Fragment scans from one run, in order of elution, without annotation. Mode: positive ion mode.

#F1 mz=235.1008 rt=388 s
strong (>30%): 56.0493 72.0796 74.0630 84.0470 174.0920 207.8842
medium (5-30%): 57.0724 62.9295 68.0545 70.0314 80.0538 86.1028 88.0423 101.0479 112.0504 118.9352 119.9904 123.0626

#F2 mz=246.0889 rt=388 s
strong (>30%): 70.0667 84.0818
medium (5-30%): 56.0524 57.0713 61.0090 71.0512 72.0474 73.0673 79.0536 80.9415 84.9526 98.0626 100.0234 112.0548 116.0742 117.0788 121.0705 125.0725

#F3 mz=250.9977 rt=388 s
strong (>30%): 223.9834
medium (5-30%): 59.0513 70.0655 84.0470 85.0290 114.0557 123.0563 130.0548 152.0726 186.8662 188.0996 196.9698 216.1201
weak (<5%): 41.0370 43.0194 67.0611 72.0820 81.0516

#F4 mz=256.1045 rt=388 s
strong (>30%): 86.0963 104.1095 125.0034
medium (5-30%): 45.0335 55.0187 60.0828 67.0162 71.0726 73.0301 85.0303 89.0659 98.9776 111.0840 114.9279 123.0563 124.0592 166.0667 184.0795

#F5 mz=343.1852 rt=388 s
strong (>30%): 70.0679 84.0831 104.1109 111.0722 152.0449 169.1360 175.1226 215.1481 240.2384 244.1753 343.1877
medium (5-30%): 97.9346 101.1030 110.0599 115.0891 124.0592 127.0702 129.1061

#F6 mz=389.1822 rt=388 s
strong (>30%): 70.0679 74.0642 84.0843 129.1061 130.0628 159.0822 171.1230 175.1189 199.1117 274.1911 292.1216
medium (5-30%): 55.0385 60.0457 60.8916 71.0643 83.0053 116.0742 123.0595

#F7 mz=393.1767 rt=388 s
strong (>30%): 84.0496 126.0599 156.0322 173.0607
medium (5-30%): 72.0832 87.0548 98.1155 109.0435 110.0275 129.1109 131.0471 138.0629 144.0717 168.0794 190.0882 204.0943 237.1293 376.2931

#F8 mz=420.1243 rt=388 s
strong (>30%): 57.0724 162.0293 179.0537 233.0653
medium (5-30%): 40.0100 70.0691 73.0722 76.0255 84.0483 85.1029 113.0777 126.0568 133.0545 149.0326 170.0364 185.0857 308.1159 376.2794

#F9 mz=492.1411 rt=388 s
strong (>30%): 145.1127 156.0796 177.0397 184.0814 185.0417 231.0529 242.9559 346.0576
medium (5-30%): 70.0667 87.0456 136.0409 141.9875 142.0981 157.0432 176.1004 179.0575 187.0660 211.0328

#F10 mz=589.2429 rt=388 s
strong (>30%): 180.0933
medium (5-30%): 43.0480 70.0679 86.0272 91.8730 110.0201 191.8380 197.1316 208.0687 209.1099 220.2177 226.1572 228.7579 231.0294 244.9445 374.0473 509.0970 527.1190

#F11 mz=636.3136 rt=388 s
strong (>30%): 636.3196
medium (5-30%): 366.1608 436.1899 589.3640 603.6943
weak (<5%): 42.9881 66.9874 71.0110 180.0952 204.8901 208.1518 279.1209 284.7441 288.7039 329.1275 330.0613 347.1538 351.4035

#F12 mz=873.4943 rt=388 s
strong (>30%): 636.3126 873.4929
medium (5-30%): 42.9954 191.8692 196.8594 215.7711 290.1577 310.1643 330.0843 341.1418 345.0335 355.1253 355.9203 376.8794 399.1173 441.3681 802.7834 864.5070

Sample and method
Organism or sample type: Homo sapiens
Mass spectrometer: ABI Sciex 6600 TripleTOF
Preparation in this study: Cells extracted with acetonitrile:methanol:water 2:2:1 with labeled internal standards, homogenized, sonicated, dried, reconstituted in 50% acetonitrile; HILIC (BEH Amide) UPLC with TripleTOF 6600 IDA, positive mode.
Run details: material: breast cancer cells; strain: MCF-7; genotype: YEATS9 knockdown; chromatography: Reversed phase; ACQUITY UPLC BEH Amide (100 x 2.1mm,1.7um)
Dataset: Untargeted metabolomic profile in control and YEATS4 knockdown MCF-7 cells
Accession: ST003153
